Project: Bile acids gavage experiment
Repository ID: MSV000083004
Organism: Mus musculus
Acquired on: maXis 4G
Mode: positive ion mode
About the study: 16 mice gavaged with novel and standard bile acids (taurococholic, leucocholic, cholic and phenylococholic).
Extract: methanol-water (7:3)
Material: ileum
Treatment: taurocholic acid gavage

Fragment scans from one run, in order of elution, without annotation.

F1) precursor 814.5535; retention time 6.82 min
104.1114:330 184.0750:226 459.2470:329 460.2514:46 485.2642:268 486.2688:41 518.2488:54 518.3198:999 519.3193:240 520.3319:82 544.3356:771 545.3403:173 546.3593:51

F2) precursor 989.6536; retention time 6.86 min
184.0737:77 464.3127:129 506.3303:53 522.3520:999 523.3565:426 524.3610:79 528.3047:42

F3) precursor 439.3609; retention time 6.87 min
93.0748:48 112.0914:211 114.1091:54 115.0897:123 116.0748:354 121.1007:57 130.1003:240 135.1194:87 158.0942:827 159.0972:51 175.1205:999 176.1190:48 247.2419:50 266.2824:528 267.2854:95 284.2921:79 336.3326:56 376.3312:58 380.3156:365 381.3131:96 422.3333:207 439.3618:983

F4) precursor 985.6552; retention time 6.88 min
104.1107:95 184.0756:140 464.3118:113 504.3450:47 510.3527:132 518.3280:61 522.3523:999 523.3567:262 524.3620:73 532.3320:44 544.3383:47

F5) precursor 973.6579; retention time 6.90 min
104.1111:72 184.0740:82 313.2711:50 464.3126:51 496.3437:50 506.3168:54 507.2737:43 508.3757:45 510.3534:999 511.3566:314 512.3596:52 522.3494:42 532.3312:74 544.3364:134

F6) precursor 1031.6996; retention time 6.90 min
104.1122:207 184.0751:105 439.3525:45 452.3409:42 454.2922:96 508.3762:112 509.3968:43 510.3520:554 511.3553:145 518.3258:44 522.3526:375 523.3516:192 530.3527:75 532.3349:117 533.3480:69 544.3369:265 546.2781:49 548.3686:999 549.3683:269 570.3483:142 571.3599:65 1031.7046:94

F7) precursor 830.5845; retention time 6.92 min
104.1115:199 471.2787:41 473.2600:279 474.2623:50 530.3590:102 532.3350:999 533.3398:284 534.3420:44

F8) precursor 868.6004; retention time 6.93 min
104.1108:210 105.1155:42 511.2768:244 512.2804:99 570.3514:999 571.3532:291 572.3595:59

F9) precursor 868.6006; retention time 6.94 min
104.1117:269 511.2799:299 512.2800:57 544.3315:113 570.3508:999 571.3549:346 572.3703:85

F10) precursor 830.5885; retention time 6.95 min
86.1001:43 104.1114:244 184.0738:119 197.0094:41 437.2192:70 471.2829:78 473.2599:347 474.2567:103 507.2241:54 507.2679:107 529.2402:86 530.2532:61 530.3550:175 531.3635:51 532.2444:47 532.3329:999 533.3347:294 534.3232:81

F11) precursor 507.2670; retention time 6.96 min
104.1107:219 125.0026:64 176.9923:41 184.0741:999 195.0028:110 313.2711:61

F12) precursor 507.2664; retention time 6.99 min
104.1109:299 125.0031:49 176.9942:120 184.0741:999 195.0020:167 313.2726:138 507.2657:58

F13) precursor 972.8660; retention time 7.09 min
175.1162:48 184.0765:144 246.1545:50 341.3053:81 356.1899:91 424.3427:52 431.2263:42 467.2814:53 482.3224:156 483.3326:51 488.2581:268 489.2504:74 491.3300:84 520.2721:43 522.3514:144 524.2940:89 524.3690:999 525.3723:226 526.3010:53 526.3729:99 546.3471:177 559.2988:88

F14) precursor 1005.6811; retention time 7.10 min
184.0742:680 341.3005:46 482.3217:51 522.3575:56 524.3682:999 525.3720:287 546.3502:73

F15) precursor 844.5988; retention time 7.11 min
146.9839:147 341.3033:50 487.2773:363 488.2807:84 546.3496:999 547.3535:359 548.3538:58

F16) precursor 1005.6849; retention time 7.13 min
184.0746:583 341.3019:58 482.3214:87 522.3557:52 524.3687:999 525.3712:293 526.3759:50

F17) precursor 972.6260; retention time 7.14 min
121.1096:41 175.1231:42 184.0742:175 185.0851:49 341.3022:132 431.2268:49 464.3039:88 482.3246:521 483.3282:110 484.3356:81 485.3355:44 488.2615:130 489.2605:58 490.3210:53 496.3392:82 504.3076:282 505.3155:75 522.3547:71 524.3688:999 525.3703:245 526.2988:62

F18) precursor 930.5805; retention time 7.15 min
184.0794:50 216.0617:84 341.3025:719 342.3068:150 343.3054:41 421.2672:45 464.3112:276 465.3141:63 482.3214:999 483.3261:212

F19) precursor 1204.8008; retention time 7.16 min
482.3223:999 483.3259:239 484.3253:59 963.6440:320 964.6422:163 965.6455:42

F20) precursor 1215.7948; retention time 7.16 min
482.3208:999 483.3206:240 504.3054:557 505.3067:123 963.6445:222 964.6469:113 965.6440:62 985.6221:173 986.6292:118

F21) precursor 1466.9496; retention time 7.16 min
482.3236:999 483.3234:308 496.3565:41 504.3056:427 505.3096:65 522.3550:110 524.3703:913 525.3737:174 963.6349:353 964.6442:328 965.6432:63 965.6948:59 966.6672:73 985.6256:419 986.6346:173 987.6282:127 1005.6906:61 1007.6239:60 1008.6282:46 1444.9685:43 1445.9530:41 1466.9386:74

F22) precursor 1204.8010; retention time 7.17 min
482.3215:999 483.3255:214 484.3300:49 963.6407:311 964.6470:170 965.6439:71

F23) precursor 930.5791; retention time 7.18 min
155.0151:45 216.0633:46 310.3109:61 341.3028:751 342.3048:182 421.2747:51 464.3118:267 465.3154:60 482.3224:999 483.3231:330 484.3291:53 524.3677:50

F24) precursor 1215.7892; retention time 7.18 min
464.3136:54 482.3220:999 483.3276:330 484.3428:50 504.3045:586 505.3058:127 506.3129:46 524.3666:58 963.6409:282 964.6627:172 985.6345:166 986.6256:88 987.6422:49

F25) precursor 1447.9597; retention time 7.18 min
482.3214:999 483.3243:286 484.3270:65 963.6411:190 964.6455:142 965.6461:42

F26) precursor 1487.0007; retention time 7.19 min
482.3222:100 524.3687:999 525.3729:293 526.3742:48 963.6424:86 964.6575:45 1005.6927:205 1006.6924:120

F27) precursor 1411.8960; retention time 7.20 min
482.3208:999 483.3235:184 524.3683:85 963.6403:136 964.6610:55

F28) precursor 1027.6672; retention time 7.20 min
104.1123:89 504.3018:44 524.3704:153 546.3512:999 547.3532:282 548.3622:66

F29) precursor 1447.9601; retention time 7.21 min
482.3204:999 483.3262:371 484.3308:66 524.3680:320 525.3798:45 963.6500:156 964.6577:94

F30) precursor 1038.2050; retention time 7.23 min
524.3674:861 525.3703:201 526.3735:64 546.3494:999 547.3514:189 548.3579:75 1027.6666:49

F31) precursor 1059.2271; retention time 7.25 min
524.3684:999 525.3710:238 526.3735:50 546.3507:558 547.3544:194 548.3487:45 1047.7383:438 1048.7352:283 1049.7622:59

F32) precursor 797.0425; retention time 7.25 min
104.1113:200 184.0744:103 487.2735:105 524.3674:880 525.3724:279 526.3751:68 546.3501:999 547.3525:248 548.3602:51

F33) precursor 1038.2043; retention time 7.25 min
508.3387:50 524.3671:999 525.3723:423 526.3062:67 526.3732:91 546.3484:701 547.3523:223 548.3544:60 1028.6761:43

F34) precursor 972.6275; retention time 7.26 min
104.1102:112 184.0741:152 341.2997:44 482.3219:40 524.3672:999 525.3695:228 526.3743:48 546.3521:47

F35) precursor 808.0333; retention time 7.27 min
104.1093:184 184.0732:149 487.2817:84 524.3677:168 525.3657:86 546.3513:999 547.3528:382 548.3434:67

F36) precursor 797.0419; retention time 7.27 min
104.1103:146 184.0737:119 487.2764:80 488.2879:44 506.3574:45 524.3683:999 525.3693:279 526.3744:70 546.3489:828 547.3505:423 548.3484:70

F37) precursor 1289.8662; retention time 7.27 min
524.3682:999 525.3679:218 526.3730:49 1005.6752:55 1047.7319:105 1048.7343:54

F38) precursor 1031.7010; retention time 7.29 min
104.1114:70 184.0741:46 367.3184:49 490.3279:42 504.3047:82 508.3387:148 509.3419:54 524.3685:999 525.3728:274 526.3711:52 546.3497:300 547.3541:129 548.2901:55

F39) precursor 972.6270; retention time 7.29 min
104.1101:165 184.0767:92 341.3051:121 421.2714:61 508.3004:42 524.3680:999 525.3721:321 526.3116:88 526.3708:67 546.3514:78

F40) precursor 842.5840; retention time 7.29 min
104.1110:332 341.2999:48 487.2775:368 488.2812:101 546.3511:999 547.3522:273 548.3644:75

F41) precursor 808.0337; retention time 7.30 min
88.0435:51 104.1095:357 147.1027:71 184.0743:447 281.9907:47 300.1425:49 464.2797:45 487.2806:59 508.3177:79 524.3151:108 524.3676:486 525.3711:78 546.3521:999 547.3502:248 548.3519:69

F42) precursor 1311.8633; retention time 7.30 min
524.3669:999 525.3735:327 526.3261:51 526.3767:103 546.3489:46 1047.7456:53 1048.7474:54 1049.7283:43

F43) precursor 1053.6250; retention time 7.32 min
106.0538:70 184.0739:45 341.3035:363 342.3076:87 421.2704:154 508.3021:227 509.3060:60 524.3690:999 525.3732:446 526.3114:817 526.3738:76 527.3151:248 528.3181:43

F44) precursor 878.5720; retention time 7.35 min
88.0437:59 106.0540:144 155.0123:84 260.0534:78 341.3032:999 342.3061:264 354.2994:75 421.2693:349 422.2730:93 508.3018:212 509.3046:59 526.3107:404 527.3148:109

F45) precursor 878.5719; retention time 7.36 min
106.0545:129 155.0119:75 260.0525:67 341.3032:999 342.3070:218 354.2961:53 421.2688:364 422.2727:86 508.3000:240 509.3045:46 526.3122:435 527.3152:121

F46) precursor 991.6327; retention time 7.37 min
341.3035:145 421.2695:58 448.3117:54 466.3263:999 467.3297:259 468.3401:111 508.3000:58 524.3680:487 525.3723:125 526.3117:165 527.3175:41

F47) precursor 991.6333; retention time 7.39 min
294.3144:41 341.3034:186 421.2668:65 448.3211:58 466.3265:999 467.3298:246 468.3399:105 508.3011:69 524.3690:322 525.3691:105 526.3165:223 527.3215:49

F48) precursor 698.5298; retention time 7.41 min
346.2698:999 347.2733:215 375.2477:214 376.2527:44

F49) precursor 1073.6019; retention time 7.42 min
461.2673:53 524.3705:88 546.3506:307 547.3533:94 548.2933:999 549.2953:243 550.3052:42 550.3837:486 551.3887:111 552.3913:53

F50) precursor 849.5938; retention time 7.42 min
104.1058:85 106.0566:133 140.0724:82 155.0114:107 173.0242:111 184.0781:200 207.9977:100 341.3052:999 342.3106:154 343.3134:113 421.2664:313 422.2773:102 461.2603:86 462.2777:74 487.2854:79 488.2794:67 496.3439:85 508.2932:181 526.3110:301 546.3459:225 547.3583:136 548.2919:300

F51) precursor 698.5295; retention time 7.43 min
346.2698:999 347.2726:209 375.2491:231 376.2529:47

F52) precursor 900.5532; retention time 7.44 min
104.1107:86 207.9996:120 341.3036:93 421.2692:53 443.2498:57 461.2589:156 487.2837:64 526.3106:40 546.3492:448 547.3515:134 548.2932:999 549.2939:245 550.2972:42

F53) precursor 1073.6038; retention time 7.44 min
341.2992:48 526.3142:47 546.3525:272 547.3514:70 548.2925:999 549.2964:225 550.2929:48 550.3845:278 551.3798:65

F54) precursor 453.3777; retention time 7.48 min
81.0791:61 108.0941:58 111.0891:50 112.0916:92 115.0753:48 123.0548:52 128.0693:49 130.0888:278 133.1013:48 153.0941:51 153.1268:49 172.1081:999 172.9901:52 173.1102:110 189.1536:54 246.9817:45 334.0328:45 394.3253:118 436.3454:72 436.3714:115 437.3401:46 453.3791:294

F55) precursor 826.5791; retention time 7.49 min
88.0481:61 106.0553:148 155.0118:130 186.0177:48 260.0515:88 267.2657:59 341.3039:999 342.3067:197 354.3055:42 421.2636:209 422.2662:74 508.3031:122 526.3085:196 527.3186:77

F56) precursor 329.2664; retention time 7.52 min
81.0750:327 83.0913:59 91.0587:158 93.0736:471 95.0898:846 97.0694:193 97.1071:110 107.0882:533 109.1045:203 111.0855:67 111.1198:125 121.1035:999 122.1074:69 135.1192:524 136.1198:57 137.1348:96 139.1160:73 149.1342:214 219.2109:339 220.2169:79 237.2236:127 311.2602:65

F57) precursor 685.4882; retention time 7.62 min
135.1182:52 219.2105:67 237.2192:233 238.2185:50 311.2566:116 329.2696:72 351.2497:491 352.2517:999 353.2550:677 354.2553:433 355.2560:52 357.2279:145 383.1825:165 385.1866:260 386.1873:71 387.1800:132

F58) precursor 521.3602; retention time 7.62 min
104.1118:289 184.0744:999 237.2197:67 311.2575:43 327.1620:52 341.3044:54 385.1884:66 506.3550:81

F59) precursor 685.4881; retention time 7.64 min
109.1070:49 135.1173:43 137.1345:51 219.2094:128 237.2204:405 238.2235:89 245.0304:44 255.2296:46 311.2557:201 327.1678:42 329.2655:150 351.2487:565 352.2518:999 353.2551:904 354.2581:409 357.2263:51 358.2208:45 383.1858:165 384.1923:72 385.1867:403 386.1910:109 387.1847:175

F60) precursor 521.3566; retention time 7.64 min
104.1114:375 184.0741:999 237.2210:73 385.1878:99 506.3540:42

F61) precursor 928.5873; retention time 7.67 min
88.0445:58 106.0541:133 242.0411:44 260.0508:70 341.3031:999 342.3076:155 354.2976:51 421.2678:262 422.2746:80 508.3026:202 526.3113:490 527.3131:100

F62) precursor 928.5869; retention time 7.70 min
106.0571:120 155.0108:91 186.0189:42 260.0509:81 267.2687:78 341.3035:999 342.3071:341 343.3127:75 354.2969:123 421.2693:551 422.2669:42 425.2650:44 508.3027:288 509.2971:51 526.3117:687 527.3047:131 603.3857:48

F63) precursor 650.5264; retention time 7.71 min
93.0715:59 98.9891:40 130.0667:43 184.0707:190 185.0759:52 201.1600:41 297.1764:45 321.1688:57 321.2389:999 322.2701:549 323.2747:114 324.2761:46 325.1712:48 325.2108:55 333.2407:56 351.2485:280 352.2621:87
